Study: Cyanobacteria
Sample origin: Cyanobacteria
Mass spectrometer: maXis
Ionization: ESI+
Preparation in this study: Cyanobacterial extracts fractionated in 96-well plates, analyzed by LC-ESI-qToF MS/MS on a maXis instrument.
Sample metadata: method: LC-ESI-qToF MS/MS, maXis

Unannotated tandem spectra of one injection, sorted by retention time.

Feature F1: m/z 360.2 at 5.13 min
mz <- c(131.0, 140.5, 152.1, 165.1, 247.1, 278.2, 302.9, 328.2, 358.2, 360.2)
intensity <- c(4, 4, 4, 5, 4, 4, 5, 7, 4, 100)

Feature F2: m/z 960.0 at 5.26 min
mz <- c(106.5, 227.0, 353.0, 752.7, 806.7, 867.7, 880.8, 893.2, 893.7, 960.0)
intensity <- c(10, 6, 7, 7, 8, 7, 7, 7, 7, 100)

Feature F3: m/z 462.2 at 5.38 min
mz <- c(98.1, 219.1, 344.3, 347.4, 349.9, 374.0, 398.2, 399.2, 460.2, 462.2)
intensity <- c(9, 11, 9, 9, 9, 9, 49, 25, 29, 100)

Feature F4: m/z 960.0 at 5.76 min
mz <- c(291.4, 401.3, 740.1, 803.6, 821.1, 875.7, 887.9, 892.7, 897.3, 960.0)
intensity <- c(11, 8, 11, 8, 8, 8, 8, 11, 8, 100)

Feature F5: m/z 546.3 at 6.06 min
mz <- c(203.1, 286.2, 302.2, 382.2, 406.9, 446.2, 464.2, 465.2, 466.2, 546.3)
intensity <- c(4, 4, 5, 4, 4, 4, 52, 17, 9, 100)

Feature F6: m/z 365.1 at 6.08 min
mz <- c(108.0, 227.0, 240.0, 339.9, 354.2, 362.2, 363.2, 363.2, 364.9, 365.1)
intensity <- c(6, 10, 7, 7, 7, 10, 7, 17, 8, 100)

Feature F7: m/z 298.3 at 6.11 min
mz <- c(135.1, 185.1, 201.2, 214.9, 232.9, 239.6, 257.3, 257.3, 290.6, 298.3)
intensity <- c(4, 5, 4, 5, 6, 4, 5, 4, 4, 100)

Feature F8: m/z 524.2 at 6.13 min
mz <- c(117.3, 164.1, 291.1, 366.2, 424.2, 425.2, 442.2, 443.1, 498.5, 524.2)
intensity <- c(7, 15, 8, 9, 56, 16, 10, 7, 17, 100)

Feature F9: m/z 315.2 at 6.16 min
mz <- c(101.4, 191.9, 193.5, 267.1, 271.0, 273.2, 282.7, 305.7, 315.2, 315.2)
intensity <- c(7, 7, 8, 8, 8, 14, 7, 10, 100, 43)

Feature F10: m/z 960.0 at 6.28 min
mz <- c(315.1, 405.3, 628.7, 811.4, 841.8, 869.7, 882.6, 882.8, 960.0, 960.1)
intensity <- c(8, 8, 8, 7, 9, 8, 8, 12, 100, 8)

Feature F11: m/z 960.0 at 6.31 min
mz <- c(586.2, 674.3, 709.3, 711.3, 851.7, 875.7, 876.8, 902.7, 957.4, 960.0)
intensity <- c(7, 7, 6, 7, 8, 8, 8, 7, 9, 100)

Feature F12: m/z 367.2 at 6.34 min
mz <- c(177.2, 189.1, 241.1, 286.3, 328.5, 344.4, 345.2, 365.1, 365.2, 367.2)
intensity <- c(8, 10, 9, 9, 9, 9, 11, 22, 35, 100)

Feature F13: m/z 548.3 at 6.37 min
mz <- c(202.1, 235.1, 286.1, 301.2, 446.2, 464.2, 465.2, 466.2, 546.3, 548.3)
intensity <- c(7, 8, 6, 7, 17, 100, 35, 8, 33, 71)

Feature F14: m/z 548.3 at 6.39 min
mz <- c(269.2, 301.2, 384.6, 464.2, 465.2, 467.2, 518.5, 546.3, 546.4, 548.3)
intensity <- c(6, 7, 6, 100, 20, 10, 6, 72, 8, 58)

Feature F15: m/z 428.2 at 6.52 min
mz <- c(226.9, 229.1, 230.1, 231.1, 366.2, 410.2, 411.2, 425.2, 426.2, 428.2)
intensity <- c(3, 2, 2, 2, 2, 10, 2, 2, 2, 100)

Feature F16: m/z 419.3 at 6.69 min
mz <- c(79.1, 121.1, 210.1, 235.1, 239.1, 259.1, 350.9, 381.9, 419.2, 419.3)
intensity <- c(7, 6, 6, 7, 6, 9, 9, 7, 20, 100)

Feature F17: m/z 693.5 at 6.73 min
mz <- c(54.8, 412.2, 419.2, 424.9, 435.8, 458.3, 493.3, 606.8, 618.3, 693.5)
intensity <- c(10, 9, 10, 12, 11, 11, 10, 10, 10, 100)

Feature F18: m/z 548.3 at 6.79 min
mz <- c(227.0, 279.2, 287.2, 302.2, 446.2, 464.2, 466.2, 510.9, 546.3, 548.3)
intensity <- c(7, 5, 7, 7, 5, 7, 5, 5, 10, 100)

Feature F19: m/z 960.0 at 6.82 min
mz <- c(167.1, 227.0, 420.2, 486.8, 656.8, 741.7, 861.3, 883.7, 890.2, 960.0)
intensity <- c(10, 10, 9, 10, 9, 9, 8, 9, 9, 100)

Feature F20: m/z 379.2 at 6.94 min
mz <- c(143.1, 185.1, 189.1, 232.9, 267.1, 291.3, 293.2, 339.2, 377.2, 379.2)
intensity <- c(5, 7, 5, 6, 6, 5, 9, 6, 7, 100)

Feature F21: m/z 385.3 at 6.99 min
mz <- c(175.2, 213.1, 213.9, 290.9, 295.2, 322.5, 363.5, 385.2, 385.3, 385.4)
intensity <- c(9, 8, 7, 8, 7, 10, 7, 14, 100, 10)

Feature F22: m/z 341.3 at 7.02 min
mz <- c(61.1, 71.5, 101.9, 107.1, 191.2, 224.9, 244.4, 271.1, 341.2, 341.3)
intensity <- c(4, 5, 4, 5, 5, 5, 4, 4, 13, 100)

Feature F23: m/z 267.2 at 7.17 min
mz <- c(135.0, 193.1, 212.6, 215.9, 226.9, 229.2, 247.4, 255.3, 265.2, 267.2)
intensity <- c(7, 7, 7, 7, 7, 7, 7, 7, 6, 100)

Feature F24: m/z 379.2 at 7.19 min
mz <- c(185.1, 223.1, 267.2, 302.9, 309.2, 319.2, 376.2, 376.3, 377.2, 379.2)
intensity <- c(14, 16, 65, 14, 16, 14, 15, 13, 56, 100)

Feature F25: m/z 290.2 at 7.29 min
mz <- c(91.4, 159.0, 160.1, 193.5, 220.9, 286.3, 287.3, 288.3, 288.3, 290.2)
intensity <- c(3, 3, 4, 3, 6, 7, 8, 4, 3, 100)

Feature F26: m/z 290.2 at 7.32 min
mz <- c(97.3, 160.1, 192.8, 193.4, 200.1, 220.9, 260.5, 272.1, 288.3, 290.2)
intensity <- c(4, 7, 4, 4, 4, 10, 4, 4, 5, 100)

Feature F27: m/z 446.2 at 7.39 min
mz <- c(149.0, 155.7, 303.3, 388.2, 398.9, 399.2, 419.2, 443.3, 444.3, 446.2)
intensity <- c(4, 5, 4, 5, 6, 5, 6, 37, 16, 100)

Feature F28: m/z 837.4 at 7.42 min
mz <- c(71.1, 287.2, 396.2, 461.2, 462.2, 464.2, 486.2, 566.9, 837.4, 837.6)
intensity <- c(8, 10, 9, 9, 15, 19, 8, 10, 100, 8)

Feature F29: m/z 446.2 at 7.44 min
mz <- c(94.1, 175.2, 203.2, 238.2, 321.2, 331.2, 354.1, 443.3, 444.3, 446.2)
intensity <- c(1, 1, 1, 1, 1, 1, 1, 3, 3, 100)

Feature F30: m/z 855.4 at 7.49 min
mz <- c(234.1, 250.1, 286.1, 408.2, 412.2, 430.2, 431.2, 448.2, 853.6, 855.4)
intensity <- c(7, 8, 7, 8, 7, 24, 9, 35, 12, 100)

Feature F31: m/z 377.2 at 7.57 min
mz <- c(183.1, 194.7, 212.0, 228.8, 337.4, 369.7, 375.2, 375.2, 377.2, 377.3)
intensity <- c(5, 4, 4, 4, 4, 4, 6, 7, 100, 6)

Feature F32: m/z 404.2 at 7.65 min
mz <- c(48.5, 206.1, 216.9, 225.1, 284.0, 292.9, 300.1, 305.2, 358.7, 404.2)
intensity <- c(11, 9, 11, 9, 10, 10, 10, 10, 9, 100)

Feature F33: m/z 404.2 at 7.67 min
mz <- c(224.1, 224.9, 236.9, 292.2, 297.2, 302.2, 303.2, 310.9, 330.1, 404.2)
intensity <- c(15, 9, 9, 10, 8, 11, 8, 9, 9, 100)

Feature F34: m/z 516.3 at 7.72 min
mz <- c(86.7, 137.1, 226.9, 239.1, 360.9, 432.2, 491.0, 514.2, 514.3, 516.3)
intensity <- c(5, 6, 7, 5, 6, 10, 6, 6, 9, 100)

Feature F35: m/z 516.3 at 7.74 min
mz <- c(187.1, 235.1, 242.7, 244.1, 269.2, 309.2, 405.3, 428.5, 432.2, 516.3)
intensity <- c(7, 9, 6, 6, 7, 6, 8, 8, 15, 100)

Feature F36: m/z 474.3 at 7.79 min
mz <- c(134.1, 157.1, 175.1, 201.0, 240.3, 363.9, 372.2, 400.9, 414.3, 474.3)
intensity <- c(5, 5, 9, 5, 5, 5, 5, 5, 5, 100)

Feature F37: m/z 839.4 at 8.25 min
mz <- c(202.1, 287.2, 316.2, 318.1, 380.2, 398.2, 399.2, 414.2, 464.2, 839.4)
intensity <- c(17, 15, 13, 11, 11, 33, 12, 10, 15, 100)

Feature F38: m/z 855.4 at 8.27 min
mz <- c(191.1, 227.0, 241.0, 268.2, 313.2, 433.3, 795.0, 815.8, 853.4, 855.4)
intensity <- c(7, 8, 8, 8, 7, 8, 7, 8, 12, 100)

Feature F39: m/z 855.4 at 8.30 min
mz <- c(260.1, 289.1, 416.2, 461.8, 494.8, 582.8, 767.7, 777.8, 853.4, 855.4)
intensity <- c(8, 7, 6, 7, 6, 6, 7, 7, 10, 100)

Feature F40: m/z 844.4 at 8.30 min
mz <- c(287.2, 398.2, 399.2, 400.2, 430.2, 839.5, 840.4, 841.4, 842.4, 844.4)
intensity <- c(13, 24, 18, 10, 10, 9, 79, 100, 42, 10)

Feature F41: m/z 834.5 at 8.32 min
mz <- c(202.1, 234.1, 244.1, 266.1, 287.2, 314.2, 318.1, 398.2, 464.2, 817.4)
intensity <- c(25, 23, 21, 19, 29, 17, 46, 100, 47, 28)

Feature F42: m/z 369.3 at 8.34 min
mz <- c(77.8, 205.1, 233.0, 254.2, 335.8, 337.3, 350.9, 369.2, 369.3, 369.3)
intensity <- c(2, 2, 2, 2, 2, 2, 2, 2, 13, 100)

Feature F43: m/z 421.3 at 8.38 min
mz <- c(128.2, 153.1, 193.8, 292.1, 325.3, 355.3, 363.4, 376.7, 419.3, 421.3)
intensity <- c(8, 5, 6, 7, 6, 6, 7, 7, 6, 100)

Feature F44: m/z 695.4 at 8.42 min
mz <- c(151.0, 227.0, 443.3, 570.0, 585.8, 633.2, 693.5, 695.2, 695.4, 695.5)
intensity <- c(1, 1, 1, 1, 1, 1, 1, 1, 100, 1)

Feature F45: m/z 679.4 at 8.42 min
mz <- c(189.1, 219.2, 324.2, 327.9, 408.9, 414.3, 416.2, 638.5, 677.4, 679.4)
intensity <- c(1, 1, 1, 1, 1, 1, 1, 1, 1, 100)

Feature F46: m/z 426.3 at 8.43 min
mz <- c(149.0, 187.0, 205.1, 227.0, 288.9, 296.9, 376.9, 394.2, 423.3, 426.3)
intensity <- c(46, 44, 41, 46, 100, 39, 44, 40, 43, 93)

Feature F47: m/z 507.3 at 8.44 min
mz <- c(159.0, 179.1, 198.1, 223.1, 314.1, 335.1, 462.0, 474.3, 507.3, 507.4)
intensity <- c(5, 8, 6, 9, 6, 5, 7, 6, 100, 6)

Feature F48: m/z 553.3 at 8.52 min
mz <- c(159.0, 246.1, 288.9, 418.9, 421.3, 422.3, 496.3, 510.9, 518.3, 553.3)
intensity <- c(5, 5, 5, 6, 7, 6, 5, 5, 6, 100)

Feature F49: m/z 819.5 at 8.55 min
mz <- c(49.4, 126.2, 153.1, 171.1, 304.9, 421.3, 421.3, 422.3, 423.3, 745.7)
intensity <- c(6, 7, 7, 11, 7, 100, 7, 29, 12, 6)

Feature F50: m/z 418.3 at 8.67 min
mz <- c(135.0, 149.0, 150.0, 300.7, 329.8, 350.9, 353.2, 416.3, 418.2, 418.3)
intensity <- c(6, 8, 5, 5, 5, 9, 5, 10, 5, 100)

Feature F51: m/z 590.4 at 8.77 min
mz <- c(335.2, 430.2, 454.8, 496.4, 510.8, 513.8, 587.4, 588.3, 588.5, 590.4)
intensity <- c(12, 9, 9, 10, 10, 9, 9, 31, 12, 100)

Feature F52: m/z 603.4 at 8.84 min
mz <- c(193.1, 223.1, 227.0, 257.1, 263.1, 269.1, 330.9, 398.9, 543.4, 603.4)
intensity <- c(9, 12, 12, 12, 9, 9, 13, 8, 9, 100)

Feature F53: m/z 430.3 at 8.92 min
mz <- c(73.1, 162.2, 227.0, 286.1, 301.2, 409.1, 427.3, 428.3, 428.3, 430.3)
intensity <- c(4, 4, 44, 4, 4, 5, 23, 6, 20, 100)

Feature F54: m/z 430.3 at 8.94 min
mz <- c(159.0, 181.1, 185.0, 227.0, 229.0, 301.2, 401.8, 427.3, 428.3, 430.3)
intensity <- c(3, 2, 2, 18, 2, 3, 3, 7, 6, 100)

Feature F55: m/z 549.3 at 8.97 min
mz <- c(77.6, 193.0, 240.9, 265.1, 312.9, 377.2, 437.2, 546.4, 547.4, 549.3)
intensity <- c(11, 12, 13, 14, 12, 11, 18, 20, 15, 100)

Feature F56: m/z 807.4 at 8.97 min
mz <- c(160.1, 227.0, 271.9, 287.2, 366.2, 368.2, 398.2, 432.2, 464.2, 807.4)
intensity <- c(13, 13, 12, 14, 31, 18, 18, 14, 12, 100)

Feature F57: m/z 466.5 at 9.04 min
mz <- c(200.0, 251.1, 267.0, 283.1, 294.9, 463.3, 464.3, 466.3, 466.5, 466.8)
intensity <- c(6, 5, 5, 5, 5, 22, 15, 5, 100, 9)

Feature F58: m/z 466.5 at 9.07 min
mz <- c(191.1, 225.1, 250.1, 288.9, 326.9, 408.2, 437.8, 463.3, 464.3, 466.5)
intensity <- c(9, 9, 8, 8, 9, 9, 8, 11, 15, 100)

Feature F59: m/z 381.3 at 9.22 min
mz <- c(109.1, 123.1, 174.9, 196.0, 229.5, 263.2, 331.2, 341.2, 365.3, 381.3)
intensity <- c(7, 4, 5, 4, 4, 4, 8, 4, 4, 100)

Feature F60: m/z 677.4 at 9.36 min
mz <- c(69.2, 362.9, 377.3, 400.8, 557.6, 621.3, 634.5, 675.5, 677.3, 677.4)
intensity <- c(5, 6, 6, 5, 6, 5, 5, 14, 5, 100)

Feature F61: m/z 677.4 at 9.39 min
mz <- c(159.0, 226.9, 235.1, 278.2, 336.9, 472.9, 673.4, 675.5, 677.4, 677.5)
intensity <- c(7, 9, 7, 7, 6, 11, 6, 13, 100, 9)

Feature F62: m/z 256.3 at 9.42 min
mz <- c(78.6, 108.1, 154.1, 179.7, 197.9, 213.9, 216.0, 228.6, 234.1, 256.3)
intensity <- c(7, 9, 9, 8, 8, 7, 8, 9, 7, 100)

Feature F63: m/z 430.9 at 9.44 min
mz <- c(91.0, 159.0, 184.7, 193.1, 227.0, 228.0, 249.6, 428.3, 428.4, 429.3)
intensity <- c(6, 16, 6, 6, 100, 7, 5, 6, 7, 10)

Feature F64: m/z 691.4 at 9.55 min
mz <- c(219.2, 227.0, 261.1, 420.2, 642.8, 677.6, 685.4, 689.5, 691.2, 691.4)
intensity <- c(3, 2, 2, 2, 2, 2, 2, 2, 2, 100)

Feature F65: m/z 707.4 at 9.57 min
mz <- c(227.0, 364.2, 488.8, 651.4, 689.6, 703.9, 705.4, 705.5, 707.4, 707.5)
intensity <- c(3, 2, 1, 1, 1, 1, 1, 1, 100, 1)

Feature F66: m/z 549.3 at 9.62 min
mz <- c(189.1, 193.0, 225.1, 305.1, 378.2, 546.4, 547.4, 547.4, 549.3, 549.4)
intensity <- c(5, 5, 5, 6, 6, 7, 5, 8, 100, 11)

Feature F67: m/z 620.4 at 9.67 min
mz <- c(183.1, 220.1, 227.0, 484.8, 522.6, 549.3, 617.4, 617.9, 618.4, 620.4)
intensity <- c(5, 5, 8, 6, 5, 8, 12, 9, 6, 100)

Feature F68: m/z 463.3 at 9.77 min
mz <- c(159.0, 242.3, 307.0, 321.9, 332.2, 351.2, 352.2, 460.8, 463.2, 463.3)
intensity <- c(1, 2, 1, 1, 1, 1, 1, 1, 1, 100)

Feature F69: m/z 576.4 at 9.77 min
mz <- c(254.1, 263.1, 288.9, 384.3, 465.2, 515.9, 574.4, 576.3, 576.4, 576.5)
intensity <- c(8, 8, 8, 7, 8, 7, 8, 11, 100, 8)

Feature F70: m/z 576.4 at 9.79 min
mz <- c(105.9, 159.0, 227.0, 232.1, 442.9, 565.9, 573.4, 573.9, 574.4, 576.4)
intensity <- c(5, 6, 5, 4, 7, 4, 4, 7, 6, 100)

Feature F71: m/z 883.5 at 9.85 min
mz <- c(227.0, 242.9, 315.2, 419.2, 543.9, 605.3, 660.0, 662.4, 821.7, 883.5)
intensity <- c(9, 4, 4, 5, 4, 4, 4, 4, 4, 100)

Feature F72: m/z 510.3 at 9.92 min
mz <- c(181.1, 227.0, 250.9, 373.7, 441.3, 470.1, 496.2, 508.5, 508.6, 510.3)
intensity <- c(14, 21, 14, 15, 16, 16, 16, 27, 47, 100)

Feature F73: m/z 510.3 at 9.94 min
mz <- c(227.0, 306.9, 373.2, 373.7, 397.2, 442.9, 471.8, 508.6, 510.3, 510.6)
intensity <- c(8, 6, 5, 6, 5, 5, 5, 14, 100, 5)

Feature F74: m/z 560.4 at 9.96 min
mz <- c(151.1, 179.1, 197.1, 257.1, 391.2, 450.9, 451.2, 503.3, 558.6, 560.4)
intensity <- c(37, 60, 37, 20, 21, 18, 17, 20, 30, 100)

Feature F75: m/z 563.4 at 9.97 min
mz <- c(151.1, 179.1, 197.1, 227.0, 239.1, 362.9, 430.9, 560.4, 561.4, 563.4)
intensity <- c(2, 3, 4, 4, 2, 3, 2, 17, 12, 100)

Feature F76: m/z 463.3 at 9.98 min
mz <- c(93.7, 123.3, 139.0, 177.0, 214.3, 226.9, 257.0, 460.8, 461.8, 463.3)
intensity <- c(16, 13, 16, 14, 15, 12, 13, 13, 13, 100)

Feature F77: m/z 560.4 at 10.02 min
mz <- c(151.1, 179.1, 220.9, 236.1, 288.9, 390.3, 446.2, 525.3, 558.4, 560.4)
intensity <- c(12, 12, 13, 17, 23, 16, 17, 12, 100, 50)

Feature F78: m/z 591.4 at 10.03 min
mz <- c(77.4, 226.9, 250.9, 294.1, 353.8, 388.9, 479.3, 524.8, 589.4, 591.4)
intensity <- c(17, 14, 8, 8, 11, 11, 11, 8, 13, 100)

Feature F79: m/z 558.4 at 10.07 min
mz <- c(197.1, 198.8, 288.9, 352.9, 361.3, 446.2, 554.6, 555.9, 558.4, 558.6)
intensity <- c(7, 4, 5, 5, 4, 6, 4, 7, 100, 5)

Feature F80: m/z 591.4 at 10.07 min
mz <- c(153.1, 159.0, 184.9, 227.0, 367.1, 387.3, 479.3, 555.4, 589.4, 591.4)
intensity <- c(9, 12, 17, 15, 13, 9, 10, 11, 14, 100)

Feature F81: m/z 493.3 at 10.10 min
mz <- c(231.9, 246.9, 288.9, 426.3, 443.4, 471.8, 491.3, 493.2, 493.3, 493.5)
intensity <- c(2, 3, 5, 3, 3, 3, 3, 2, 100, 3)

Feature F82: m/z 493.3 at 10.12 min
mz <- c(107.0, 219.1, 288.9, 403.3, 408.5, 424.9, 471.8, 489.8, 491.3, 493.3)
intensity <- c(3, 3, 5, 3, 3, 3, 4, 3, 3, 100)

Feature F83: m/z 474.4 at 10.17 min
mz <- c(77.2, 153.1, 171.1, 182.6, 305.2, 362.2, 363.2, 385.2, 472.3, 474.4)
intensity <- c(9, 27, 8, 11, 14, 8, 11, 8, 10, 100)

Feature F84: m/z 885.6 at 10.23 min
mz <- c(227.0, 413.3, 430.9, 466.5, 494.6, 495.3, 495.6, 496.6, 497.3, 498.9)
intensity <- c(23, 54, 16, 18, 100, 52, 33, 31, 27, 14)

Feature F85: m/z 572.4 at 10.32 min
mz <- c(202.1, 203.1, 248.1, 348.1, 400.2, 401.2, 460.3, 569.4, 569.4, 572.4)
intensity <- c(14, 6, 8, 8, 9, 6, 10, 5, 6, 100)

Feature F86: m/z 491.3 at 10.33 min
mz <- c(258.0, 391.3, 392.3, 413.3, 443.3, 449.8, 473.3, 488.3, 489.4, 491.3)
intensity <- c(35, 48, 56, 64, 34, 49, 37, 82, 53, 100)

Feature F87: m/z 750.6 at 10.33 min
mz <- c(189.5, 227.0, 321.9, 413.3, 414.3, 415.3, 709.4, 710.4, 747.5, 750.5)
intensity <- c(13, 24, 12, 100, 48, 16, 19, 12, 15, 21)

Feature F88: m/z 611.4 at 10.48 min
mz <- c(227.0, 336.9, 346.1, 457.3, 569.4, 570.4, 571.4, 576.4, 587.4, 611.4)
intensity <- c(6, 7, 7, 13, 100, 23, 9, 6, 6, 30)

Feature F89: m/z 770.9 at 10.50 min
mz <- c(82.9, 91.0, 159.0, 227.0, 250.9, 430.9, 431.9, 498.9, 634.9, 711.7)
intensity <- c(11, 15, 36, 100, 10, 29, 15, 24, 11, 10)

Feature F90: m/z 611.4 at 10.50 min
mz <- c(226.9, 276.2, 345.1, 457.3, 538.2, 569.4, 570.4, 571.4, 611.4, 611.6)
intensity <- c(6, 6, 8, 9, 6, 100, 26, 9, 39, 6)

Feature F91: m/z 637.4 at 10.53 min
mz <- c(159.0, 227.0, 362.9, 423.3, 430.9, 458.3, 569.4, 570.4, 571.4, 587.4)
intensity <- c(24, 38, 28, 12, 22, 12, 100, 64, 18, 15)

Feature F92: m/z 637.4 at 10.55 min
mz <- c(159.0, 227.0, 362.9, 430.9, 569.4, 570.4, 571.4, 578.4, 579.5, 634.4)
intensity <- c(14, 72, 37, 30, 100, 40, 14, 14, 13, 16)

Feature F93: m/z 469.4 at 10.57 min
mz <- c(159.0, 335.9, 466.3, 466.5, 467.3, 467.3, 467.5, 469.3, 469.4, 469.5)
intensity <- c(1, 1, 2, 22, 2, 2, 18, 1, 100, 1)

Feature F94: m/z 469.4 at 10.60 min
mz <- c(168.6, 184.9, 266.0, 286.9, 315.1, 436.8, 466.5, 467.3, 467.5, 469.4)
intensity <- c(8, 7, 7, 7, 7, 9, 100, 11, 61, 94)

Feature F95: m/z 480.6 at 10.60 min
mz <- c(242.3, 276.9, 342.8, 413.2, 439.3, 440.2, 441.3, 477.3, 478.3, 480.5)
intensity <- c(7, 8, 7, 8, 8, 8, 9, 7, 12, 100)

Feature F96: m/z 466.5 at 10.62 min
mz <- c(178.1, 198.3, 211.2, 227.0, 242.3, 284.8, 457.3, 466.3, 466.5, 466.8)
intensity <- c(3, 2, 3, 3, 3, 3, 3, 6, 100, 3)

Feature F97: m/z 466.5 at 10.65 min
mz <- c(53.0, 122.9, 214.3, 227.0, 242.3, 385.2, 466.3, 466.5, 466.6, 466.8)
intensity <- c(2, 2, 2, 3, 3, 2, 3, 100, 3, 3)

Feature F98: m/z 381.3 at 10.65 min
mz <- c(58.7, 145.9, 224.9, 226.9, 345.0, 379.2, 379.2, 381.2, 381.3, 381.3)
intensity <- c(6, 6, 7, 6, 7, 6, 7, 7, 12, 100)

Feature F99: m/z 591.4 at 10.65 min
mz <- c(184.9, 251.2, 320.9, 405.2, 456.8, 539.6, 589.4, 589.4, 589.7, 591.4)
intensity <- c(10, 8, 13, 8, 8, 9, 18, 13, 9, 100)

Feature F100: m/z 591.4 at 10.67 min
mz <- c(193.1, 227.0, 252.9, 320.9, 388.8, 456.8, 479.3, 481.3, 589.4, 591.4)
intensity <- c(3, 2, 2, 2, 4, 6, 4, 3, 7, 100)
